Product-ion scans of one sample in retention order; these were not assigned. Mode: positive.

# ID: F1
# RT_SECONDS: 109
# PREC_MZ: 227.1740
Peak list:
97.970 / 0.408
123.044 / 0.303
160.962 / 0.282
167.068 / 0.296
179.001 / 0.373
179.062 / 0.366
183.068 / 0.253
202.166 / 0.260
225.060 / 0.239
225.109 / 1.000

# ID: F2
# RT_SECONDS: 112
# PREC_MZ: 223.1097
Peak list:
137.023 / 0.938
141.963 / 0.875
153.011 / 0.781
159.972 / 0.766
168.982 / 0.922
174.075 / 0.844
177.046 / 0.734
180.059 / 0.844
205.117 / 1.000
221.077 / 0.766

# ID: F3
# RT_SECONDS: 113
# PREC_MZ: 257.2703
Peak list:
95.050 / 0.454
112.027 / 0.537
166.978 / 0.509
167.140 / 0.445
195.102 / 0.602
197.128 / 0.435
219.211 / 0.555
224.989 / 0.472
237.225 / 0.463
255.125 / 1.000

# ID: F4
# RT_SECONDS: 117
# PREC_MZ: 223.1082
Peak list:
101.003 / 0.755
130.100 / 0.772
141.961 / 0.895
150.974 / 0.878
156.034 / 1.000
175.011 / 0.790
178.009 / 0.807
189.009 / 0.772
203.039 / 0.948
216.123 / 0.930

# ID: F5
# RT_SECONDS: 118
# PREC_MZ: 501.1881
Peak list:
123.009 / 0.760
155.033 / 0.860
188.009 / 0.920
365.984 / 0.880
404.029 / 0.540
430.663 / 0.480
431.923 / 0.420
434.512 / 0.340
437.242 / 0.660
499.178 / 1.000

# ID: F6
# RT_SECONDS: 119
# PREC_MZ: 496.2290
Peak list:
185.086 / 0.703
232.070 / 0.608
235.100 / 0.608
279.134 / 0.676
293.219 / 0.892
297.139 / 0.689
318.115 / 0.635
344.018 / 0.865
347.135 / 1.000
494.303 / 0.689

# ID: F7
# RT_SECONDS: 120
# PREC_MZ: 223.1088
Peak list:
85.015 / 0.715
102.090 / 0.746
113.986 / 0.715
128.955 / 0.746
147.080 / 0.667
166.038 / 0.953
168.070 / 0.699
182.979 / 0.699
187.129 / 1.000
207.212 / 0.651

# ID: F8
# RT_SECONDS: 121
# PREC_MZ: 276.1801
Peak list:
118.065 / 0.941
130.051 / 0.520
133.084 / 0.520
146.063 / 0.529
159.094 / 0.559
184.093 / 0.529
202.083 / 1.000
240.051 / 0.529
240.125 / 0.539
257.148 / 0.804

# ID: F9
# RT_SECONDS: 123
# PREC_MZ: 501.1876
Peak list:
211.995 / 0.940
241.088 / 0.720
257.130 / 0.880
258.115 / 0.740
266.010 / 0.860
300.036 / 0.900
335.972 / 0.800
381.240 / 0.980
384.874 / 0.780
441.284 / 1.000

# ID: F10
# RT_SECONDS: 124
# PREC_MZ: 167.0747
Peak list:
97.959 / 0.714
100.969 / 0.875
120.082 / 0.786
125.993 / 0.786
126.036 / 0.643
128.950 / 0.750
132.108 / 1.000
141.052 / 0.964
149.969 / 0.250
167.073 / 0.661

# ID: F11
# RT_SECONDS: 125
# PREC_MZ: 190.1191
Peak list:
98.977 / 0.190
118.088 / 0.348
142.982 / 0.186
144.101 / 1.000
147.970 / 0.190
149.965 / 0.308
166.054 / 0.217
167.975 / 0.226
172.099 / 0.199
188.127 / 0.186

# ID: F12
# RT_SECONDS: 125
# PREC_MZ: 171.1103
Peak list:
111.012 / 0.391
111.051 / 0.373
129.104 / 0.318
153.092 / 0.291
153.962 / 0.345
155.123 / 0.418
158.036 / 0.345
163.998 / 0.282
169.051 / 1.000
169.078 / 0.336

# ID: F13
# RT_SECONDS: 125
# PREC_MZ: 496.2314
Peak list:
125.062 / 0.437
149.025 / 0.323
152.170 / 0.323
185.084 / 1.000
204.072 / 0.317
227.094 / 0.479
251.086 / 0.335
264.894 / 0.329
281.104 / 0.521
311.101 / 0.509

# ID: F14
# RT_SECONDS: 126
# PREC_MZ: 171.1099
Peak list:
93.037 / 0.461
99.007 / 0.571
112.962 / 0.516
125.059 / 0.561
127.041 / 0.472
130.967 / 0.494
136.137 / 0.461
148.995 / 0.494
151.070 / 0.418
169.051 / 1.000

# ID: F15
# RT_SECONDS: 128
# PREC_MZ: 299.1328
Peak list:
134.971 / 0.469
190.996 / 0.461
191.078 / 0.452
209.082 / 0.478
240.057 / 0.504
259.065 / 0.861
281.103 / 0.722
283.171 / 1.000
287.097 / 0.522
297.130 / 0.696

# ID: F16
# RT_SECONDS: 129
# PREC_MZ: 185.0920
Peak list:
97.968 / 0.563
125.058 / 0.596
127.040 / 0.338
137.018 / 0.397
141.958 / 1.000
143.962 / 0.364
153.058 / 0.934
153.141 / 0.443
183.065 / 0.556
183.101 / 0.556

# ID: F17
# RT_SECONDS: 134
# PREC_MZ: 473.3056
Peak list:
167.076 / 0.675
220.126 / 0.572
243.116 / 0.728
247.063 / 0.637
247.129 / 0.623
313.197 / 0.753
360.205 / 0.728
393.163 / 0.675
443.280 / 0.610
466.396 / 1.000

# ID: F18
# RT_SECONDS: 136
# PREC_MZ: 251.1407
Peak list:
97.064 / 0.842
99.003 / 0.807
143.073 / 0.930
163.113 / 0.807
171.123 / 0.860
181.045 / 0.965
205.020 / 0.842
205.985 / 0.930
207.071 / 1.000
246.907 / 0.877

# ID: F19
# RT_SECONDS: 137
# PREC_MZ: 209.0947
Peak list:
113.962 / 0.746
120.082 / 0.821
122.965 / 0.671
125.012 / 0.642
137.044 / 0.776
143.023 / 0.686
151.038 / 0.642
151.126 / 0.806
156.044 / 0.627
194.059 / 1.000

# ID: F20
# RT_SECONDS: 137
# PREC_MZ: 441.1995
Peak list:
110.072 / 0.705
120.084 / 0.787
245.081 / 0.754
251.118 / 0.721
309.142 / 0.804
337.202 / 0.771
394.111 / 0.934
404.457 / 0.901
405.114 / 0.738
424.905 / 1.000

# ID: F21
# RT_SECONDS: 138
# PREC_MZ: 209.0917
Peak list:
99.047 / 0.772
106.073 / 0.579
123.951 / 1.000
168.039 / 0.684
178.059 / 0.597
178.089 / 0.614
193.122 / 0.912
194.052 / 0.597
197.044 / 0.807
207.094 / 0.807

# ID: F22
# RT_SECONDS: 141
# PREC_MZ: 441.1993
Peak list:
90.047 / 0.662
124.079 / 0.677
168.899 / 0.706
236.806 / 0.662
246.147 / 0.721
253.156 / 0.809
277.070 / 0.618
281.136 / 0.794
354.131 / 0.588
391.094 / 1.000

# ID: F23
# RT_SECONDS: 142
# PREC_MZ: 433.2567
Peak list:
130.051 / 0.535
219.138 / 0.438
260.996 / 0.447
284.123 / 0.710
285.121 / 0.614
302.134 / 1.000
347.259 / 0.500
348.038 / 0.509
407.432 / 0.491
415.225 / 0.509

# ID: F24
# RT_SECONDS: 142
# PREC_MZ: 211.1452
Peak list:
99.910 / 0.597
123.053 / 0.612
133.103 / 0.731
136.051 / 0.850
151.050 / 0.552
153.089 / 0.537
155.071 / 0.627
169.126 / 0.671
195.114 / 1.000
196.120 / 0.582

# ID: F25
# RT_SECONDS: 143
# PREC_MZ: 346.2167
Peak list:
116.077 / 0.602
185.077 / 0.500
186.083 / 0.521
207.097 / 0.531
244.237 / 0.521
283.024 / 0.571
302.672 / 0.561
327.200 / 1.000
328.208 / 0.551
346.219 / 0.541

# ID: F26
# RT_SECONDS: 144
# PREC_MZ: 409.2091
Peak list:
119.092 / 0.978
190.064 / 0.826
194.025 / 1.000
223.094 / 0.782
239.049 / 0.913
288.204 / 0.739
295.078 / 0.847
323.229 / 0.847
325.228 / 0.739
389.235 / 0.891

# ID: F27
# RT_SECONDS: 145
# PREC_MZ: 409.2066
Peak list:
175.145 / 0.866
209.079 / 1.000
223.082 / 0.933
229.989 / 0.916
261.163 / 0.916
268.080 / 0.883
306.126 / 0.916
342.083 / 0.933
386.730 / 0.883
393.167 / 0.900

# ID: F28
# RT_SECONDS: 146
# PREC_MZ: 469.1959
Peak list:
131.069 / 0.705
138.101 / 0.885
209.078 / 0.639
217.054 / 0.738
243.088 / 0.639
267.107 / 0.656
281.119 / 0.672
318.069 / 0.672
365.676 / 1.000
379.082 / 0.770

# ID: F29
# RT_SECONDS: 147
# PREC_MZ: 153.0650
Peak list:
95.048 / 0.764
104.902 / 0.655
110.037 / 0.891
123.891 / 0.873
125.065 / 0.800
126.060 / 0.873
127.113 / 0.727
131.980 / 0.564
141.040 / 1.000
151.077 / 0.727

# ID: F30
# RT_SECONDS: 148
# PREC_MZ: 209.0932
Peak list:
119.085 / 0.604
123.009 / 0.729
125.986 / 0.708
163.115 / 0.625
166.115 / 1.000
176.977 / 0.771
182.145 / 0.771
190.029 / 0.813
191.072 / 1.000
207.131 / 0.667

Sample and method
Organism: Homo sapiens
Instrument: maXis
Run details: clinical group: healthy; method: electrospray ionization (positive), C18 reverse phase, maXis Impact; material: skin swab; extract: ethanol-water (1:1)
Title: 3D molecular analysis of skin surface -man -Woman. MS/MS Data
